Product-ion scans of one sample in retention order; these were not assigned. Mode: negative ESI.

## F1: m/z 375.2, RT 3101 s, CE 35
113.0 (22), 119.2 (6), 124.8 (7), 158.9 (6), 160.9 (11), 195.0 (12), 233.1 (13), 245.0 (5), 247.4 (20), 257.0 (5), 262.9 (12), 273.3 (9), 285.3 (11), 289.5 (6), 299.2 (16), 301.6 (5), 314.8 (18), 317.1 (14), 320.9 (8), 329.1 (16), 331.0 (47), 332.4 (6), 345.3 (33), 356.4 (15), 357.3 (100)

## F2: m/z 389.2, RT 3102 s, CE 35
227.1 (100), 299.0 (18), 329.2 (43), 343.2 (7), 345.2 (6), 359.2 (4), 371.0 (16)

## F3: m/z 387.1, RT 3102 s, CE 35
225.1 (5), 291.2 (5), 327.0 (7), 341.1 (100), 343.0 (10), 359.2 (5), 368.4 (6), 369.3 (20)

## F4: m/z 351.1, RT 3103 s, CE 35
111.0 (4), 172.9 (100), 305.0 (4)

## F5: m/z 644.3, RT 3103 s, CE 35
358.3 (7), 468.3 (8), 482.4 (34), 494.3 (6), 508.3 (100)

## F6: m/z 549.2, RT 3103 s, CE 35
249.1 (5), 307.5 (5), 369.2 (29), 377.6 (5), 387.5 (5), 441.4 (7), 453.2 (8), 461.0 (4), 486.4 (5), 487.5 (7), 501.6 (10), 503.2 (100), 504.3 (10), 530.2 (7), 531.3 (27)

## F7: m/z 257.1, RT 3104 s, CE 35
185.1 (44), 213.2 (16), 229.2 (100), 239.2 (6)

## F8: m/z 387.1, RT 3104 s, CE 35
225.2 (6), 262.9 (5), 315.3 (4), 327.3 (7), 341.1 (100), 342.5 (6), 368.6 (11), 369.3 (16)

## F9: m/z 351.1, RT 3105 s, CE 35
110.9 (7), 155.1 (4), 173.0 (100), 305.1 (5)

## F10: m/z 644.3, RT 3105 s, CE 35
372.4 (5), 468.3 (7), 482.4 (40), 508.3 (100)

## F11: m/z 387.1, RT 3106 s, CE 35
263.0 (5), 340.5 (8), 341.1 (100), 351.2 (5), 368.9 (20)

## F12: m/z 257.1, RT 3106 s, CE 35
185.1 (35), 213.2 (17), 229.1 (100), 239.1 (5)

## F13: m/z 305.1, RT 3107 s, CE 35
89.0 (4), 96.9 (6), 100.9 (4), 113.0 (21), 119.0 (4), 125.0 (28), 127.0 (11), 139.0 (5), 141.0 (4), 143.0 (70), 151.0 (5), 153.1 (10), 154.9 (6), 159.0 (9), 160.9 (30), 167.0 (6), 174.8 (10), 179.0 (16), 185.1 (5), 197.0 (8), 215.0 (19), 221.3 (5), 227.1 (5), 231.0 (7), 233.1 (5), 243.2 (13), 245.0 (17), 259.1 (10), 261.3 (15), 269.2 (8), 275.2 (6), 277.1 (5), 285.2 (10), 286.3 (14), 287.1 (100)

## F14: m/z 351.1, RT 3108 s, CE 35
111.0 (6), 173.0 (100), 305.1 (9)

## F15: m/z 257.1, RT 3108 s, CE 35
185.2 (39), 213.2 (19), 229.2 (100), 239.2 (6)

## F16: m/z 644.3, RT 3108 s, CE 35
358.3 (8), 372.4 (5), 468.4 (5), 482.4 (45), 508.3 (100)

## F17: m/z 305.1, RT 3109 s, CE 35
96.9 (9), 99.0 (6), 100.8 (13), 112.9 (9), 115.0 (5), 124.9 (29), 126.9 (17), 141.0 (4), 143.0 (60), 149.1 (6), 154.9 (10), 161.0 (26), 164.8 (7), 167.0 (7), 168.8 (5), 173.0 (4), 178.8 (12), 188.9 (7), 196.9 (6), 205.1 (5), 209.1 (9), 215.0 (23), 231.1 (7), 233.1 (5), 243.2 (23), 245.1 (7), 257.1 (5), 258.5 (8), 259.3 (4), 261.0 (13), 269.2 (14), 275.2 (10), 277.1 (11), 283.1 (6), 286.5 (34), 287.2 (100)

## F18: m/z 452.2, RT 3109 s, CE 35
364.3 (5), 408.3 (100)

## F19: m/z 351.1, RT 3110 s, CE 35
110.9 (6), 173.0 (100), 174.1 (12)

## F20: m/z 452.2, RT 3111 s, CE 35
364.4 (6), 408.2 (100)

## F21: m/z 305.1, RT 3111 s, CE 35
97.0 (8), 100.9 (5), 113.0 (11), 115.1 (6), 125.0 (24), 127.0 (15), 139.0 (5), 142.9 (67), 153.1 (4), 155.0 (5), 159.0 (7), 161.1 (27), 165.0 (4), 167.2 (5), 179.0 (11), 185.0 (7), 197.2 (7), 209.2 (19), 215.1 (14), 231.1 (9), 243.1 (8), 244.9 (11), 259.2 (7), 261.1 (8), 269.1 (9), 275.1 (24), 277.2 (20), 286.1 (31), 287.2 (100)

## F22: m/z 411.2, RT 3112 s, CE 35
214.7 (4), 231.1 (5), 261.3 (5), 305.1 (5), 348.2 (7), 365.1 (100), 366.2 (15), 367.3 (11), 393.1 (27)

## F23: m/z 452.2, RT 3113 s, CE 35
408.3 (100)

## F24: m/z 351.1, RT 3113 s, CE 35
111.0 (5), 172.9 (100), 174.1 (13)

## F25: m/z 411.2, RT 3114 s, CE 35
213.3 (4), 348.3 (10), 349.2 (5), 365.1 (100), 366.3 (18), 367.3 (11), 381.4 (7), 392.6 (12), 393.4 (15)

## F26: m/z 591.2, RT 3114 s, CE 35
411.4 (100), 546.9 (5), 554.9 (7), 568.4 (4)

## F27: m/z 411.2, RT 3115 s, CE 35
213.3 (5), 315.0 (7), 331.2 (5), 349.3 (6), 365.1 (100), 366.4 (13), 367.2 (12), 375.4 (7), 392.4 (4), 393.1 (8)

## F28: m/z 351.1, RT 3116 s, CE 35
111.0 (4), 173.0 (100), 173.9 (9), 308.2 (6)

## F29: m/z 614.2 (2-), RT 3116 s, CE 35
358.2 (20), 452.4 (67), 468.4 (7), 478.3 (100), 494.4 (21)

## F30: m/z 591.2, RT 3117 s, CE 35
411.3 (100), 485.5 (6), 545.4 (9), 546.5 (6), 573.4 (5)

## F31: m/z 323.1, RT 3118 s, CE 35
101.0 (20), 113.0 (29), 125.0 (9), 131.0 (5), 143.0 (23), 155.0 (5), 160.9 (100), 178.9 (18), 203.1 (9), 221.1 (12), 233.0 (77), 235.1 (9), 275.2 (7), 277.1 (13), 279.1 (4), 293.2 (4), 305.1 (40)

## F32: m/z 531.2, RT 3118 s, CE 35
191.1 (5), 215.5 (5), 237.0 (5), 297.3 (6), 325.4 (7), 331.3 (33), 339.2 (26), 351.3 (29), 369.5 (5), 410.9 (7), 425.4 (54), 438.8 (4), 439.6 (6), 443.4 (55), 444.1 (6), 459.4 (19), 469.3 (45), 471.5 (5), 473.2 (8), 483.4 (5), 485.2 (21), 487.3 (100), 489.3 (5), 495.2 (4), 500.8 (6), 503.3 (4), 511.4 (4), 513.2 (4)

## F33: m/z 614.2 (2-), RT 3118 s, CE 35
332.2 (8), 358.3 (24), 452.2 (74), 468.3 (5), 478.3 (100), 494.3 (22)

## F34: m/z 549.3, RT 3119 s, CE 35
231.2 (9), 359.2 (6), 369.3 (12), 385.3 (12), 403.4 (25), 503.3 (13), 505.3 (9), 531.3 (100), 532.4 (8)

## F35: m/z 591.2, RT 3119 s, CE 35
319.4 (6), 411.3 (100), 420.0 (4), 477.0 (5), 501.3 (6), 509.5 (4), 545.4 (7), 547.4 (5), 555.5 (6), 561.1 (5)

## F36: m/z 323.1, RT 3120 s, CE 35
101.0 (23), 113.0 (35), 125.0 (5), 142.9 (28), 160.9 (100), 167.0 (5), 179.0 (20), 203.1 (9), 221.0 (16), 233.0 (79), 235.2 (8), 263.1 (5), 275.0 (5), 276.9 (8), 293.1 (10), 305.2 (41)

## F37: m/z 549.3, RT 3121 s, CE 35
231.1 (14), 369.3 (8), 385.4 (14), 403.3 (24), 487.5 (7), 503.2 (14), 513.5 (4), 531.4 (100), 532.4 (11)

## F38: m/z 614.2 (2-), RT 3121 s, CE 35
332.3 (6), 358.3 (27), 452.3 (76), 468.5 (6), 478.3 (100), 494.4 (23)

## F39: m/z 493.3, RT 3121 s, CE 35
313.3 (26), 329.4 (5), 331.3 (89), 332.3 (6), 397.0 (7), 433.3 (9), 447.3 (7), 474.7 (11), 475.4 (100), 476.5 (9)

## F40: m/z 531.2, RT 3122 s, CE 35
191.0 (11), 243.2 (5), 281.3 (6), 307.1 (5), 327.5 (4), 329.6 (8), 331.4 (30), 332.4 (13), 339.2 (30), 351.1 (20), 367.2 (10), 411.2 (6), 425.3 (67), 437.1 (8), 441.3 (24), 443.4 (45), 454.2 (8), 459.4 (22), 469.4 (57), 470.4 (7), 484.7 (6), 487.4 (100), 512.5 (7), 513.2 (5), 522.2 (5)

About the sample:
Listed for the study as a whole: food metagenome, blank sample
Mass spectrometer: LTQ-FT (Thermo Fisher Scientific)
Sample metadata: food: Honey; organism: food metagenome
Data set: Untargeted metabolome analysis of foods using LC-MS (1)
Accession: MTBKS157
